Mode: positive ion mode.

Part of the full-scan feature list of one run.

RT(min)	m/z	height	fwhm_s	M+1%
0.08	129.042	5.1e0	4	-
0.10	117.939	2.5e1	4	-
0.10	135.951	9.1e0	4	-
0.10	105.959	5.1e0	7	-
0.12	143.967	1.6e1	3	-
0.13	163.096	1.1e1	4	-
0.13	139.021	1.1e1	4	-
0.14	158.005	6.1e0	6	-
0.14	236.947	5.1e0	3	-
0.14	184.997	5.5e0	7	-
0.14	235.871	3.0e0	5	-
0.15	143.955	1.8e1	3	-
0.16	111.026	1.4e1	8	-
0.16	101.979	4.1e0	3	-
0.19	118.948	7.1e0	7	-
0.19	147.072	5.1e0	4	-
0.20	201.027	4.1e0	3	-
0.21	111.023	1.0e1	4	-
0.21	139.036	7.4e0	4	-
0.22	145.940	2.9e1	3	-
0.22	111.975	5.9e0	5	-
0.23	114.970	1.3e1	3	-
0.25	115.075	3.0e0	4	-
0.25	163.104	1.1e1	4	-
0.27	115.976	6.1e0	3	-
0.29	117.939	1.9e1	5	-
0.29	111.029	1.5e1	7	-
0.30	114.971	1.2e1	6	-
0.30	262.857	4.1e0	4	-
0.35	117.943	2.2e1	5	-
0.35	158.005	4.1e0	4	-
0.39	158.964	7.5e1	9	-
0.40	156.964	7.1e0	4	-
0.40	163.100	7.1e0	4	-
0.42	115.962	5.1e0	5	-
0.44	100.512	4.1e0	7	-
0.47	391.278	4.1e0	5	-
0.48	154.971	7.1e0	6	-
0.50	158.008	5.1e0	3	-
0.51	147.059	4.1e0	4	-
0.52	262.870	4.1e0	3	-
0.52	128.041	3.0e0	4	-
0.52	105.961	5.1e0	5	-
0.53	113.966	4.8e1	10	-
0.53	130.970	4.3e1	8	-
0.54	128.958	3.9e1	4	-
0.56	114.982	1.0e1	5	-
0.56	147.062	9.9e0	4	-
0.56	163.959	8.0e0	6	-
0.56	112.967	6.1e0	3	-
0.57	126.950	5.1e0	5	-
0.58	153.950	5.1e0	4	-
0.58	105.968	5.1e0	5	-
0.59	147.057	6.1e0	6	-
0.59	101.043	3.0e0	5	-
0.60	171.161	5.1e0	6	-
0.61	117.942	2.2e1	7	-
0.61	154.992	9.1e0	4	-
0.63	117.938	2.2e1	4	-
0.63	128.952	3.8e1	6	-
0.63	145.930	2.2e1	3	-
0.64	236.945	5.1e0	4	-
0.65	130.967	3.9e1	4	-
0.65	102.091	5.2e0	5	-
0.66	113.969	4.2e1	7	-
0.66	146.169	3.4e1	4	-
0.67	118.948	1.1e1	3	-
0.69	116.991	3.6e1	4	-
0.70	524.910	1.3e2	3	-
0.70	556.867	7.0e1	3	-
0.70	785.821	5.6e1	4	-
0.70	758.847	4.8e1	2	-
0.70	310.899	2.0e1	4	-
0.71	702.803	1.2e2	3	-
0.71	412.925	1.1e2	3	-
0.71	255.951	1.1e2	3	-
0.71	129.034	1.0e2	3	-
0.71	612.897	9.9e1	3	-
0.71	610.899	9.4e1	3	-
0.71	441.880	8.4e1	4	-
0.71	411.924	8.0e1	4	-
0.71	301.908	5.0e1	3	-
0.71	582.905	4.8e1	2	-
0.71	285.902	4.5e1	4	-
0.71	872.816	4.5e1	4	-
0.71	368.891	3.4e1	2	-
0.71	110.267	3.2e1	3	-
0.71	156.024	3.0e1	3	-
0.71	186.959	2.7e1	3	-
0.71	710.793	2.1e1	4	-
0.71	600.810	1.9e1	4	-
0.72	444.841	1.1e2	3	-
0.72	214.922	1.1e2	3	-
0.72	269.957	9.4e1	4	-
0.72	525.910	8.2e1	3	-
0.72	452.905	7.4e1	4	-
0.72	100.027	7.2e1	4	-
0.72	300.911	6.7e1	3	-
0.72	123.043	4.8e1	5	-
0.72	475.787	4.7e1	3	-
0.72	105.004	4.4e1	5	-
0.72	105.966	1.9e1	5	-
0.73	129.040	1.0e2	4	-
0.74	151.954	1.8e1	4	-
0.84	484.717	8.1e1	3	-
0.85	120.068	7.3e1	3	-
0.86	203.057	9.7e1	4	-
0.92	109.032	7.0e1	3	-
0.92	115.045	5.5e1	4	-
0.92	173.093	5.0e1	3	-
0.93	484.125	1.2e2	4	-
0.94	432.178	1.1e2	4	-
0.94	441.112	9.1e1	5	-
0.94	1227.378	7.3e1	3	-
0.94	1749.419	7.0e1	3	-
0.94	708.233	6.3e1	4	-
0.94	308.093	5.0e1	4	-
0.94	1163.347	3.2e1	3	-
0.95	134.049	9.8e1	13	-
0.95	229.163	9.1e1	2	-
0.95	106.051	5.3e1	11	-
0.96	738.166	1.0e2	4	-
0.96	1579.470	3.9e1	4	-
0.96	265.030	7.4e1	3	-
0.96	1565.322	2.4e1	4	-
0.97	1201.260	9.8e1	3	-
0.99	875.096	2.1e1	6	-
1.00	797.153	9.4e1	3	-
1.00	397.046	2.8e1	5	-
1.01	123.046	6.9e1	4	-
1.01	524.202	5.9e1	3	-
1.01	448.169	6.3e1	8	-
1.01	182.087	3.1e1	5	-
1.02	134.046	7.2e1	3	-
1.02	1241.198	2.4e1	6	-
1.02	743.157	2.2e1	5	-
1.03	175.121	2.9e1	7	-
1.03	105.111	2.2e1	4	-
1.04	476.176	9.1e1	3	-
1.04	738.165	9.0e1	5	-
1.04	396.040	7.0e1	10	-
1.04	837.148	7.0e1	7	-
1.04	836.148	6.5e1	7	-
1.04	165.058	6.2e1	13	-
1.04	289.091	2.9e1	4	-
1.04	1559.293	1.4e1	4	-
1.05	805.196	8.9e1	9	-
1.05	783.218	4.6e1	4	-
1.05	487.042	1.7e1	5	-
1.06	305.160	1.5e1	5	-
1.07	890.059	1.3e1	2	-
1.07	1187.175	7.1e0	3	-
1.10	174.897	1.4e1	5	-
1.11	277.042	1.1e2	3	-
1.11	143.037	2.3e1	5	-
1.12	147.083	6.5e1	4	-
1.12	102.056	2.4e1	4	-
1.12	368.010	2.2e1	3	-
1.12	740.174	1.4e1	3	-
1.12	113.965	1.4e1	6	-
1.12	165.062	6.4e1	6	-
1.15	129.022	2.4e1	3	-
1.16	115.041	3.5e1	10	-
1.17	261.051	5.5e1	3	-
1.17	362.008	2.4e1	3	-
1.18	109.034	1.4e1	11	-
1.18	139.003	1.6e1	3	-
1.18	114.071	8.7e0	5	-
1.19	476.178	4.3e1	4	-
1.19	104.070	1.8e1	5	-
1.20	123.045	4.5e1	12	-
1.21	106.053	2.2e1	4	-
1.21	113.958	1.4e1	6	-
1.21	429.940	1.0e1	5	-
1.22	147.081	7.6e1	4	-
1.23	102.055	2.0e1	3	-
1.24	157.019	3.5e1	4	-
1.24	184.074	1.3e1	6	-
1.25	145.054	3.1e1	11	-
1.25	558.081	2.0e1	7	-
1.26	397.047	2.8e1	3	-
1.28	127.043	6.7e1	15	-
1.28	396.047	5.2e1	7	-
1.28	739.170	2.9e1	5	-
1.28	106.044	1.7e1	3	-
1.28	838.137	1.1e1	5	-
1.29	354.091	7.1e0	5	-
1.29	148.062	1.0e2	4	-
1.30	133.058	1.5e1	3	-
1.30	110.016	6.1e0	6	-
1.31	460.211	1.0e2	3	-
1.31	152.061	8.1e1	6	-
1.31	304.157	2.1e1	6	-
1.31	101.023	1.6e1	9	-
1.31	131.053	9.1e0	3	-
1.32	136.065	9.9e1	2	-
1.33	124.043	6.6e1	3	-
1.33	141.961	2.7e1	8	-
1.34	148.067	8.5e1	7	-
1.34	275.991	3.0e1	5	-
